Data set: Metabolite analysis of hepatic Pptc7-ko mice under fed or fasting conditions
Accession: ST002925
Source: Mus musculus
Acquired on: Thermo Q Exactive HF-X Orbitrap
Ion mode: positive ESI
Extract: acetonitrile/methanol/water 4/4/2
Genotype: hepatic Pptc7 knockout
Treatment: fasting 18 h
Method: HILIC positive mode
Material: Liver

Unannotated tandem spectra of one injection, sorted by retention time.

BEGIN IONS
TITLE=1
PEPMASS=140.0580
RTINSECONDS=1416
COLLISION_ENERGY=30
57.0455 4
58.0295 100
69.9930 9
81.0215 31
98.0718 4
99.0318 5
99.0558 22
122.0478 2
140.0581 64
END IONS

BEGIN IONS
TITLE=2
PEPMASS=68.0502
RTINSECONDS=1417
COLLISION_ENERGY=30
67.0298 1
68.0268 7
68.0331 33
68.0502 100
END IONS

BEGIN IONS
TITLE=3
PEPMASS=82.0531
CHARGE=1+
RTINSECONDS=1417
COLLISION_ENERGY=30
54.0345 52
54.0360 11
55.0379 100
67.0297 30
82.0531 97
END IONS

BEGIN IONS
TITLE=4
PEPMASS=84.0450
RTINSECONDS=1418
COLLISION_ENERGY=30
53.0030 1
56.0503 35
84.0451 100
END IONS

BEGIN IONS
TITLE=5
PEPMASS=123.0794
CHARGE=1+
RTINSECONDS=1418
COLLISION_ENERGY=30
58.9458 3
66.0555 3
69.9002 3
82.0532 100
END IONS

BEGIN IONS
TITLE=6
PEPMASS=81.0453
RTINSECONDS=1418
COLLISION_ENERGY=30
53.9982 2
54.0346 100
79.0549 4
81.0454 29
END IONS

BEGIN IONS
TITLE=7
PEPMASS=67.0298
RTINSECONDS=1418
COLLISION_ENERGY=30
65.0393 1
67.0299 100
END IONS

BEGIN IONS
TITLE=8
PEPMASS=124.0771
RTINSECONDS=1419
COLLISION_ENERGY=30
53.9475 16
56.9121 19
83.0566 42
83.0609 100
110.1256 20
END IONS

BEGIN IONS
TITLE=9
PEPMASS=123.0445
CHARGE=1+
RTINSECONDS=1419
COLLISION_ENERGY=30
82.0533 100
END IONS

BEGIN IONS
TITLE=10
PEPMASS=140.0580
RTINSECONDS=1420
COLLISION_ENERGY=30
57.0454 3
58.0295 100
69.9931 13
81.0215 46
98.0716 5
99.0319 7
99.0558 30
122.0478 4
140.0581 98
END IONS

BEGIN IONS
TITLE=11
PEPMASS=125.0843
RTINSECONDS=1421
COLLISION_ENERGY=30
79.0548 7
83.0497 8
83.0609 22
84.0643 22
93.9546 7
110.9478 7
125.0840 100
END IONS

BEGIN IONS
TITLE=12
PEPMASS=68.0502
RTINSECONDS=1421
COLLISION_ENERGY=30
67.0297 1
68.0267 9
68.0331 36
68.0502 100
END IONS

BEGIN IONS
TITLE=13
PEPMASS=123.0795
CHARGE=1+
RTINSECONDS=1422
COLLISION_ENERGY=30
80.9373 2
82.0532 100
85.8897 3
97.0974 3
END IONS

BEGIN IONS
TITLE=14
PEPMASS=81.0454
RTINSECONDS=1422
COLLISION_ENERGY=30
53.9982 3
54.0346 100
79.0549 5
81.0454 32
END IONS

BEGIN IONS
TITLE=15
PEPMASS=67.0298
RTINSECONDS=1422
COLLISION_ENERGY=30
65.0393 1
67.0299 100
END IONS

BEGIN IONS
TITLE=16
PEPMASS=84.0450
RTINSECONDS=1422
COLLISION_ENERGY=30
53.0030 1
56.0503 39
84.0451 100
END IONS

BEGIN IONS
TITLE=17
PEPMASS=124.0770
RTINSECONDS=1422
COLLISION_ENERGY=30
62.0221 14
83.0567 36
83.0610 100
87.9859 17
END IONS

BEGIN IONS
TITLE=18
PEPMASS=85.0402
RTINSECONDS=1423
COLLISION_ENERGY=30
56.0502 1
57.0343 2
57.0455 1
57.0536 2
57.0706 1
67.0550 1
68.0250 1
85.0403 100
END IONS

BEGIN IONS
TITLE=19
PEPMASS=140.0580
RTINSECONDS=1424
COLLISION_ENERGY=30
53.0267 2
57.0454 4
58.0295 100
69.9931 11
81.0216 36
98.0718 4
99.0320 7
99.0558 24
122.0478 4
140.0582 75
END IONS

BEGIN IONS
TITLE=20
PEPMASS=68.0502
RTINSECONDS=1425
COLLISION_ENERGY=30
66.0427 1
68.0502 100
END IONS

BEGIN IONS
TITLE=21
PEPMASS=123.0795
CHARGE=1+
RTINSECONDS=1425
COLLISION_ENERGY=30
80.0147 3
82.0532 100
87.1122 3
98.9143 3
END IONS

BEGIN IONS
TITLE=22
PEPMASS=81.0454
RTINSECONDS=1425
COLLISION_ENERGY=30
53.9982 2
54.0346 100
79.0549 4
81.0454 33
END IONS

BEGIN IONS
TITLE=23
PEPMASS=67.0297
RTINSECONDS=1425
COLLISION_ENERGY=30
65.0393 1
67.0299 100
END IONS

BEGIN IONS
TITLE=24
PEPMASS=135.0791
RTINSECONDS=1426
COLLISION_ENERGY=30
56.0377 2
68.0376 2
83.0245 4
84.0324 12
93.0453 100
94.0531 81
95.0609 2
107.0858 4
108.0434 11
108.0685 3
135.0792 38
END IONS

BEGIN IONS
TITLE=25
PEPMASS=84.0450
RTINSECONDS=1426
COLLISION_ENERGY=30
53.0029 1
56.0503 33
84.0451 100
END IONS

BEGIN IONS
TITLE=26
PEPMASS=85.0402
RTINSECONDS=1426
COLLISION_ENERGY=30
56.0502 1
57.0343 2
57.0455 1
57.0536 2
67.0549 1
68.0250 1
85.0403 100
END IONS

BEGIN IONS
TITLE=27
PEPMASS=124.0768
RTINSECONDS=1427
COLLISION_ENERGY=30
66.0871 19
73.9048 18
82.0532 24
83.0565 53
83.0609 100
116.9583 18
END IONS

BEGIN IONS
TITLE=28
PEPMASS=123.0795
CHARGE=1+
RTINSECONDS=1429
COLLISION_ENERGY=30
50.2267 3
51.2752 2
54.9091 2
61.8701 3
82.0532 100
111.5759 3
END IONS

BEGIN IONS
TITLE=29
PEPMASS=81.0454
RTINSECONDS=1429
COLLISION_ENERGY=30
53.9982 3
54.0347 100
79.0549 4
81.0454 29
END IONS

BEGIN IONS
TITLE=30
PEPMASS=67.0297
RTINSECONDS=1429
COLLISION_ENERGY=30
65.0393 1
67.0299 100
END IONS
